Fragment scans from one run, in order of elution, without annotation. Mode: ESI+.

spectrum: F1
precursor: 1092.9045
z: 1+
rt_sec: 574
mz_array: [147.120, 171.014, 197.011, 213.006, 214.986, 229.001, 232.996, 238.781, 239.112, 247.012, 254.963, 254.998, 267.089, 281.104, 283.084, 297.099, 299.081, 325.077, 391.307, 433.300, 475.400, 493.258, 577.360, 601.487, 611.432, 640.084, 769.673]
intensity_array: [5, 26, 9, 24, 26, 91, 6, 4, 7, 16, 8, 17, 16, 29, 17, 5, 9, 18, 6, 18, 6, 6, 7, 100, 5, 5, 48]

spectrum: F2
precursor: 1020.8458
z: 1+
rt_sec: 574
mz_array: [197.011, 198.992, 213.007, 214.986, 229.001, 232.997, 240.983, 247.011, 254.999, 256.980, 266.251, 267.089, 281.104, 283.084, 297.102, 325.075, 339.095, 355.089, 418.156, 441.195, 493.261, 601.485, 633.568, 769.674]
intensity_array: [7, 6, 30, 32, 100, 7, 9, 19, 18, 6, 5, 10, 8, 6, 11, 11, 9, 6, 6, 6, 7, 69, 7, 61]

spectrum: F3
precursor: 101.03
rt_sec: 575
mz_array: [101.035, 101.071, 101.079, 101.108]
intensity_array: [65, 100, 20, 32]

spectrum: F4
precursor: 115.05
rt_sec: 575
mz_array: [104.007, 115.050]
intensity_array: [8, 100]

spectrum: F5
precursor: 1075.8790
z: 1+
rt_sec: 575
mz_array: [147.120, 171.014, 197.011, 198.991, 213.007, 214.986, 229.001, 230.981, 232.996, 239.112, 240.982, 247.011, 254.964, 254.998, 267.088, 268.978, 281.104, 283.085, 297.099, 299.080, 307.212, 325.077, 339.093, 433.297, 435.276, 449.290, 601.485, 769.673]
intensity_array: [5, 20, 16, 6, 33, 33, 100, 4, 16, 4, 6, 24, 5, 11, 13, 12, 21, 15, 11, 4, 4, 18, 6, 6, 6, 11, 49, 29]

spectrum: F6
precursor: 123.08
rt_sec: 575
mz_array: [118.625, 123.079]
intensity_array: [3, 100]

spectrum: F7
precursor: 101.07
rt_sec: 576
mz_array: [101.035, 101.071, 101.079, 101.108]
intensity_array: [65, 100, 17, 33]

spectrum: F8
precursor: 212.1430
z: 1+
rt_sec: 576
mz_array: [120.081, 145.926, 181.102, 212.143]
intensity_array: [29, 3, 23, 100]

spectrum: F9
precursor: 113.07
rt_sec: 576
mz_array: [113.060, 113.071, 113.084, 113.090, 113.107]
intensity_array: [15, 57, 13, 89, 100]

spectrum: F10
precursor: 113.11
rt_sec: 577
mz_array: [113.060, 113.071, 113.084, 113.090, 113.107]
intensity_array: [16, 59, 14, 97, 100]

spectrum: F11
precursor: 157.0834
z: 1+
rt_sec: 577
mz_array: [111.092, 115.964, 121.101, 133.974, 139.112, 157.084]
intensity_array: [4, 100, 4, 17, 5, 48]

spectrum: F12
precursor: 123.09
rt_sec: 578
mz_array: [107.008, 110.980, 123.092]
intensity_array: [3, 3, 100]

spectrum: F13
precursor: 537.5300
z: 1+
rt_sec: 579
mz_array: [281.295, 282.279, 299.305]
intensity_array: [21, 100, 14]

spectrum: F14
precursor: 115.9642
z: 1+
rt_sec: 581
mz_array: [102.777, 115.964]
intensity_array: [21, 100]

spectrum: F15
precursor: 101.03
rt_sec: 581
mz_array: [101.035, 101.071, 101.079, 101.108]
intensity_array: [67, 100, 15, 32]

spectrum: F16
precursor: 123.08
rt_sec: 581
mz_array: [107.920, 123.079]
intensity_array: [3, 100]

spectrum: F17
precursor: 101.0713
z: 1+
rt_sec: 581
mz_array: [101.035, 101.071, 101.079, 101.108]
intensity_array: [63, 100, 24, 38]

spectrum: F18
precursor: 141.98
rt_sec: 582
mz_array: [100.051, 100.087, 100.957, 101.071, 112.087, 113.964, 118.968, 125.108]
intensity_array: [100, 19, 7, 5, 4, 12, 58, 10]

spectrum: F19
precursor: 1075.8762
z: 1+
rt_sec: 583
mz_array: [171.014, 197.012, 198.991, 213.006, 214.985, 229.001, 230.980, 232.996, 239.112, 240.984, 247.012, 254.962, 254.998, 256.977, 267.091, 268.978, 270.993, 274.987, 281.106, 283.084, 297.100, 299.078, 325.077, 339.092, 391.308, 433.298, 435.277, 481.412, 493.261, 601.485, 769.669]
intensity_array: [33, 25, 4, 30, 32, 100, 11, 13, 4, 5, 30, 6, 12, 4, 22, 5, 6, 6, 24, 11, 11, 5, 13, 5, 5, 5, 7, 4, 4, 45, 27]

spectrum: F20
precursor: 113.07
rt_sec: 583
mz_array: [113.023, 113.060, 113.071, 113.084, 113.090, 113.107]
intensity_array: [3, 15, 58, 13, 88, 100]

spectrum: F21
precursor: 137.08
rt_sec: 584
mz_array: [109.065, 109.102, 110.072, 120.081, 137.082]
intensity_array: [3, 2, 21, 2, 100]

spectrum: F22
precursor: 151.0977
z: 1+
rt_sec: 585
mz_array: [107.086, 109.076, 109.101, 110.072, 111.079, 124.087, 134.071, 151.098]
intensity_array: [12, 8, 3, 45, 75, 14, 12, 100]

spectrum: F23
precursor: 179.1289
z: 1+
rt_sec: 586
mz_array: [110.071, 137.082, 138.102, 162.103, 179.129]
intensity_array: [4, 100, 5, 6, 11]

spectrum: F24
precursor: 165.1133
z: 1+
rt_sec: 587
mz_array: [107.061, 109.077, 111.079, 111.092, 119.086, 121.076, 122.071, 123.067, 123.092, 124.087, 125.095, 137.060, 137.096, 138.103, 147.080, 148.087, 165.114]
intensity_array: [10, 3, 4, 13, 7, 4, 16, 11, 12, 63, 14, 5, 3, 8, 5, 38, 100]

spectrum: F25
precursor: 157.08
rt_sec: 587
mz_array: [111.075, 111.092, 115.964, 133.975]
intensity_array: [5, 5, 100, 20]

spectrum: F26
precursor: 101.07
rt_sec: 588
mz_array: [100.115, 101.035, 101.071, 101.079, 101.108]
intensity_array: [1, 67, 100, 21, 34]

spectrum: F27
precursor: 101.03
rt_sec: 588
mz_array: [101.035, 101.071, 101.079, 101.108]
intensity_array: [71, 100, 20, 37]

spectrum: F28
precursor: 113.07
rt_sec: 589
mz_array: [100.957, 113.071]
intensity_array: [4, 100]

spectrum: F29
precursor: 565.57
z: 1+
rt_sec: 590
mz_array: [281.295, 282.279, 299.306, 309.326, 310.310, 327.337]
intensity_array: [21, 100, 15, 23, 97, 12]

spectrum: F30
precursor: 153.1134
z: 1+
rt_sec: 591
mz_array: [110.072, 111.080, 111.092, 112.087, 136.087, 153.113]
intensity_array: [10, 5, 17, 100, 27, 52]

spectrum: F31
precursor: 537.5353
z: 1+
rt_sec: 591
mz_array: [281.295, 282.279, 299.305]
intensity_array: [21, 100, 13]

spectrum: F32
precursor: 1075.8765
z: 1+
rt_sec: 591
mz_array: [147.120, 171.014, 197.011, 198.990, 213.007, 214.986, 229.001, 230.980, 232.996, 239.115, 240.983, 247.012, 254.964, 254.998, 267.090, 268.978, 270.992, 281.105, 283.084, 297.100, 299.079, 325.077, 339.092, 433.295, 435.276, 493.265, 601.484, 769.676]
intensity_array: [4, 24, 19, 10, 29, 31, 100, 5, 15, 7, 6, 27, 18, 13, 15, 4, 5, 21, 5, 12, 4, 17, 10, 5, 5, 4, 52, 25]

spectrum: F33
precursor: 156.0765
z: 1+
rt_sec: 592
mz_array: [110.072, 114.066, 139.074, 156.080]
intensity_array: [100, 19, 33, 10]

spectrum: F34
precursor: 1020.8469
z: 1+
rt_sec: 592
mz_array: [100.100, 129.824, 197.012, 213.006, 214.986, 229.001, 232.997, 240.983, 247.012, 254.961, 254.998, 256.979, 267.090, 270.993, 281.106, 283.084, 297.098, 325.077, 341.814, 355.086, 435.275, 493.258, 549.613, 576.050, 601.485, 693.936, 755.987, 769.675, 960.540]
intensity_array: [5, 6, 11, 25, 30, 100, 7, 12, 27, 7, 12, 9, 14, 7, 13, 10, 7, 24, 7, 7, 7, 7, 6, 6, 89, 8, 7, 55, 8]

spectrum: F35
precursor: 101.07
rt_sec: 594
mz_array: [101.035, 101.071, 101.079, 101.108]
intensity_array: [67, 100, 16, 27]

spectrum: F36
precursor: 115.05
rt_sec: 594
mz_array: [115.050, 115.075, 115.087, 115.095, 115.123]
intensity_array: [89, 26, 38, 100, 23]

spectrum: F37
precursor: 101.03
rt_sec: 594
mz_array: [101.035, 101.071, 101.079, 101.108]
intensity_array: [62, 100, 16, 33]

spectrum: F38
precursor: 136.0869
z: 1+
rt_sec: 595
mz_array: [107.061, 108.056, 109.011, 109.076, 119.061, 121.064, 136.087]
intensity_array: [4, 1, 2, 27, 6, 1, 100]

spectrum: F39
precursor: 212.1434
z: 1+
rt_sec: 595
mz_array: [120.081, 181.101, 197.132, 212.143]
intensity_array: [26, 31, 5, 100]

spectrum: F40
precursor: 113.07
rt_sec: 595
mz_array: [107.087, 113.071]
intensity_array: [3, 100]

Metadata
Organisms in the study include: Homo sapiens, Felis catus
MS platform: qExactive
Extract: 70% methanol swab extract
Method: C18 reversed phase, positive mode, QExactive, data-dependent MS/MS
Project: Fermentation Festival Samples GNPS
